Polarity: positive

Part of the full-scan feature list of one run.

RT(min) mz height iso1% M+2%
16.94 143.102 3.0e0 - -
16.95 103.088 9.1e0 - -
16.95 108.076 3.0e0 - -
16.97 105.952 7.1e0 - -
16.97 143.961 5.1e0 - -
16.99 199.181 3.0e0 - -
16.99 100.955 3.0e0 - -
17.02 192.989 3.0e0 - -
17.02 570.451 3.0e0 - -
17.04 136.019 9.1e0 - -
17.06 111.015 5.1e0 - -
17.06 101.014 3.0e0 - -
17.07 702.201 5.1e0 - -
17.07 243.885 5.1e0 - -
17.09 105.957 8.6e0 - -
17.11 171.150 9.1e0 - -
17.12 106.908 1.2e1 - -
17.12 484.407 5.1e0 - -
17.14 236.966 1.0e1 - -
17.14 174.129 4.1e0 - -
17.19 195.126 5.1e0 - -
17.28 124.084 6.8e0 - -
17.28 111.020 4.1e0 - -
17.28 184.986 3.0e0 - -
17.28 145.949 3.0e0 - -
17.29 102.070 1.4e1 - -
17.29 419.324 5.1e0 - -
17.34 236.965 1.8e1 - -
17.34 101.031 3.0e0 - -
17.36 211.171 2.0e0 - -
17.38 108.905 1.1e1 - -
17.43 484.378 3.0e0 - -
17.45 482.413 4.1e0 - -
17.46 111.093 2.0e0 - -
17.55 105.953 8.6e0 - -
17.55 232.017 3.0e0 - -
17.58 524.846 4.1e0 - -
17.58 440.368 3.0e0 - -
17.60 112.088 1.7e1 - -
17.60 103.090 1.1e1 - -
17.60 143.954 3.0e0 - -
17.62 116.104 8.1e0 - -
17.62 113.111 3.0e0 - -
17.63 108.082 1.8e1 - -
17.63 170.091 9.1e0 - -
17.63 104.107 4.2e0 - -
17.65 106.905 1.4e1 - -
17.67 684.196 2.3e1 - -
17.67 217.105 1.3e1 - -
17.67 124.086 1.1e1 - -
17.68 517.398 3.0e0 - -
17.70 487.365 1.0e1 - -
17.70 533.362 9.8e0 - -
17.70 763.184 7.1e0 - -
17.70 440.349 5.1e0 - -
17.72 445.313 1.3e1 - -
17.72 456.839 9.6e0 - -
17.72 106.909 9.5e0 - -
17.72 268.966 5.1e0 - -
17.74 362.925 2.4e1 - -
17.74 498.897 2.1e1 - -
17.74 443.324 1.0e1 - -
17.74 598.845 1.0e1 - -
17.74 400.906 8.0e0 - -
17.74 531.376 7.1e0 - -
17.74 760.213 7.1e0 - -
17.74 429.313 6.4e0 - -
17.74 199.184 4.1e0 - -
17.74 282.213 3.0e0 - -
17.75 487.357 1.4e1 - -
17.75 472.805 9.1e0 - -
17.75 158.157 7.1e0 - -
17.75 331.206 7.1e0 - -
17.75 570.450 6.1e0 - -
17.75 339.341 6.1e0 - -
17.75 488.368 6.1e0 - -
17.77 779.141 6.1e0 - -
17.89 149.988 2.3e1 - -
17.92 122.965 1.7e1 - -
17.92 100.933 1.6e1 - -
17.92 596.632 1.4e1 - -
17.94 269.875 1.8e1 - -
17.96 714.544 2.4e1 - -
17.96 278.895 2.4e1 - -
17.96 218.867 2.3e1 - -
17.96 161.968 1.3e1 - -
17.97 204.962 2.5e1 - -
17.99 640.602 2.4e1 - -
17.99 706.550 2.3e1 - -
17.99 475.696 2.1e1 - -
17.99 490.704 2.1e1 - -
17.99 737.517 1.9e1 - -
17.99 683.559 1.5e1 - -
18.01 160.965 2.3e1 - -
18.01 663.560 2.3e1 - -
18.01 621.597 1.8e1 - -
18.02 485.686 2.2e1 - -
18.02 493.697 2.0e1 - -
18.04 766.502 2.1e1 - -
18.04 726.543 2.1e1 - -
18.04 711.537 2.1e1 - -
18.04 184.921 2.0e1 - -
18.04 664.577 1.9e1 - -
18.04 704.545 1.9e1 - -
18.04 328.860 1.3e1 - -
18.06 515.681 2.3e1 - -
18.06 834.447 1.9e1 - -
18.06 643.581 1.8e1 - -
18.08 520.667 2.5e1 - -
18.08 782.488 2.2e1 - -
18.08 634.592 2.2e1 - -
18.08 744.523 1.9e1 - -
18.08 551.648 1.9e1 - -
18.08 512.670 1.8e1 - -
18.08 779.490 1.5e1 - -
18.08 768.493 1.5e1 - -
18.08 833.450 1.4e1 - -
18.09 813.442 1.8e1 - -
18.09 769.493 1.6e1 - -
18.09 658.592 1.6e1 - -
18.09 803.461 1.6e1 - -
18.09 343.811 1.4e1 - -
18.11 522.672 2.4e1 - -
18.11 126.970 2.0e1 - -
18.11 727.519 1.6e1 - -
18.14 390.902 1.1e1 - -
18.16 339.816 1.3e1 - -
18.16 883.414 1.0e1 - -
18.18 548.646 2.0e1 - -
18.19 694.558 1.2e1 - -
18.21 549.645 1.8e1 - -
18.21 515.671 1.7e1 - -
18.23 285.836 2.0e1 - -
18.23 294.865 1.7e1 - -
18.25 386.839 2.4e1 - -
18.25 187.956 1.9e1 - -
18.25 542.645 1.7e1 - -
18.25 131.968 1.5e1 - -
18.25 765.515 1.3e1 - -
18.26 110.976 1.7e1 - -
18.28 377.839 2.2e1 - -
18.28 515.683 1.6e1 - -
18.28 163.936 8.1e0 - -
18.28 871.457 8.1e0 - -
18.30 341.818 1.3e1 - -
18.30 153.959 1.1e1 - -
18.31 379.844 2.4e1 - -
18.31 273.861 1.3e1 - -
18.33 291.818 2.3e1 - -
18.33 142.993 2.2e1 - -
18.33 381.832 2.1e1 - -
18.33 479.685 1.4e1 - -
18.33 641.594 1.3e1 - -
18.35 546.655 2.3e1 - -
18.35 201.009 1.3e1 - -
18.35 419.770 9.1e0 - -
18.38 147.953 1.8e1 - -
18.38 732.538 8.1e0 - -
18.38 241.883 7.1e0 - -
18.38 467.781 6.1e0 - -
18.40 345.810 1.8e1 - -
18.40 330.840 1.1e1 - -
18.42 236.942 2.0e1 - -
18.42 702.570 5.1e0 - -
18.45 347.821 6.3e0 - -
18.47 297.083 2.1e1 - -
18.47 155.001 1.6e1 - -
18.47 378.840 1.4e1 - -
18.47 155.969 1.3e1 - -
18.47 298.080 9.1e0 - -
18.48 156.964 1.8e1 - -
18.48 447.748 1.5e1 - -
18.48 528.688 8.1e0 - -
18.48 768.507 6.1e0 - -
18.50 337.814 8.1e0 - -
18.52 489.748 1.7e1 - -
18.52 163.941 1.7e1 - -
18.52 267.890 1.4e1 - -
18.52 343.808 1.3e1 - -
18.55 176.976 8.1e0 - -
18.55 221.081 7.1e0 - -
18.57 294.856 1.4e1 - -
18.57 445.767 1.2e1 - -
18.57 102.968 9.7e0 - -
18.57 149.937 8.5e0 - -
18.57 178.990 7.9e0 - -
18.57 133.932 7.1e0 - -
18.59 302.854 2.4e1 - -
18.59 146.953 1.7e1 - -
18.59 341.815 1.4e1 - -
18.59 124.959 1.3e1 - -
18.59 270.865 8.1e0 - -
18.59 524.669 6.1e0 - -
18.59 105.963 6.1e0 - -
18.59 299.072 5.1e0 - -
18.60 155.004 2.0e1 - -
18.60 142.955 2.0e1 - -
18.60 340.818 1.1e1 - -
18.60 153.958 9.1e0 - -
18.60 113.941 8.2e0 - -
18.62 405.748 1.8e1 - -
18.62 100.961 1.7e1 - -
18.62 116.949 1.6e1 - -
18.62 155.967 1.1e1 - -
18.62 117.982 9.1e0 - -
18.62 329.837 7.1e0 - -
18.64 159.966 2.3e1 - -
18.64 380.844 2.0e1 - -
18.64 135.944 1.3e1 - -
18.67 412.790 8.1e0 - -
18.69 382.833 2.2e1 - -
18.69 298.077 1.6e1 - -
18.69 110.979 1.4e1 - -
18.70 125.964 2.2e1 - -
18.70 223.063 1.4e1 - -
18.70 124.958 1.1e1 - -
18.70 418.782 8.1e0 - -
18.70 283.845 7.1e0 - -
18.72 149.952 1.1e1 - -
18.72 293.829 9.1e0 - -
18.72 101.936 6.3e0 - -
18.74 448.740 1.4e1 - -
18.76 281.055 2.5e1 - -
18.76 298.848 2.0e1 - -
18.76 304.853 1.9e1 - -
18.76 272.869 1.1e1 - -
18.77 383.839 1.8e1 - -
18.77 195.910 1.6e1 - -
18.77 343.820 1.2e1 - -
18.79 161.970 2.1e1 - -
18.79 100.967 1.4e1 - -
18.81 257.847 1.5e1 - -
18.82 103.965 1.8e1 - -
18.82 117.963 1.6e1 - -
18.82 156.965 1.1e1 - -
18.84 407.755 1.3e1 - -
18.84 188.975 1.2e1 - -
18.86 343.815 1.6e1 - -
18.86 402.743 8.4e0 - -
18.86 241.880 5.1e0 - -
18.87 178.990 1.1e1 - -
18.87 179.065 7.1e0 - -
18.89 125.965 2.4e1 - -
18.89 187.971 1.5e1 - -
18.91 382.841 1.6e1 - -
18.93 140.953 2.3e1 - -
18.93 223.061 1.8e1 - -
18.93 492.735 1.0e1 - -
18.93 487.722 8.1e0 - -
18.93 273.860 6.1e0 - -
18.93 463.744 6.1e0 - -
18.94 303.865 1.9e1 - -
18.94 221.083 1.0e1 - -
18.94 252.849 5.4e0 - -
18.96 259.853 1.7e1 - -
18.96 159.967 1.2e1 - -
18.96 404.746 9.7e0 - -
18.98 144.963 2.1e1 - -
18.98 118.944 8.1e0 - -
18.98 391.284 8.1e0 - -
18.99 381.840 1.2e1 - -
18.99 361.825 1.0e1 - -
18.99 489.739 8.6e0 - -
18.99 436.747 6.1e0 - -
19.01 384.843 1.4e1 - -
19.01 250.862 7.1e0 - -
19.01 223.986 6.1e0 - -
19.03 116.955 1.9e1 - -
19.03 161.965 1.5e1 - -
19.03 220.430 4.1e0 - -
19.04 146.952 2.2e1 - -
19.04 437.749 1.3e1 - -
19.04 241.882 3.9e0 - -
19.04 583.653 3.0e0 - -
19.06 299.072 1.3e1 - -
19.06 552.640 8.1e0 - -
19.06 105.961 5.5e0 - -
19.06 735.486 3.0e0 - -
19.08 345.810 1.3e1 - -
19.10 401.748 1.1e1 - -
19.10 278.904 6.1e0 - -
19.11 140.949 1.9e1 - -
19.11 142.959 1.8e1 - -
19.11 297.852 1.2e1 - -
19.11 290.822 7.1e0 - -
19.11 110.978 7.1e0 - -
19.11 223.991 6.1e0 - -
19.13 386.834 1.2e1 - -
19.13 117.983 1.0e1 - -
19.13 127.970 5.1e0 - -
19.15 126.966 1.1e1 - -
19.15 101.095 5.1e0 - -
19.16 116.951 1.8e1 - -
19.16 444.750 1.0e1 - -
19.16 108.965 7.1e0 - -
19.16 681.586 5.1e0 - -
19.18 221.082 1.6e1 - -
19.18 138.969 1.6e1 - -
19.18 113.940 1.5e1 - -
19.18 102.966 9.7e0 - -
19.20 130.968 2.3e1 - -
19.20 144.961 1.8e1 - -
19.20 155.004 8.1e0 - -
19.20 415.731 4.1e0 - -
19.21 339.817 1.8e1 - -
19.21 135.945 1.6e1 - -
19.21 306.887 1.4e1 - -
19.21 101.937 1.0e1 - -
19.21 208.931 4.1e0 - -
19.23 260.881 1.4e1 - -
19.23 359.818 7.1e0 - -
19.23 543.655 7.1e0 - -
19.25 385.836 1.1e1 - -
19.25 153.951 6.8e0 - -
19.27 304.847 1.3e1 - -
19.27 126.965 1.1e1 - -
19.27 153.126 6.1e0 - -
19.28 300.858 1.1e1 - -
19.28 568.712 4.1e0 - -
19.30 551.665 9.1e0 - -
19.30 332.858 6.1e0 - -
19.30 270.869 4.1e0 - -
19.32 138.969 1.4e1 - -
19.32 344.811 1.2e1 - -
19.32 100.957 1.0e1 - -
19.32 248.862 7.1e0 - -
19.33 156.004 6.1e0 - -
19.33 451.749 5.1e0 - -
19.35 243.886 8.1e0 - -
19.35 108.958 8.1e0 - -
19.35 586.649 6.1e0 - -
19.37 341.806 1.5e1 - -
19.38 298.858 1.1e1 - -
19.38 495.739 4.1e0 - -
19.40 346.811 1.2e1 - -
19.40 447.756 1.1e1 - -
19.40 102.964 1.0e1 - -
19.40 484.687 6.4e0 - -
19.40 119.974 6.1e0 - -
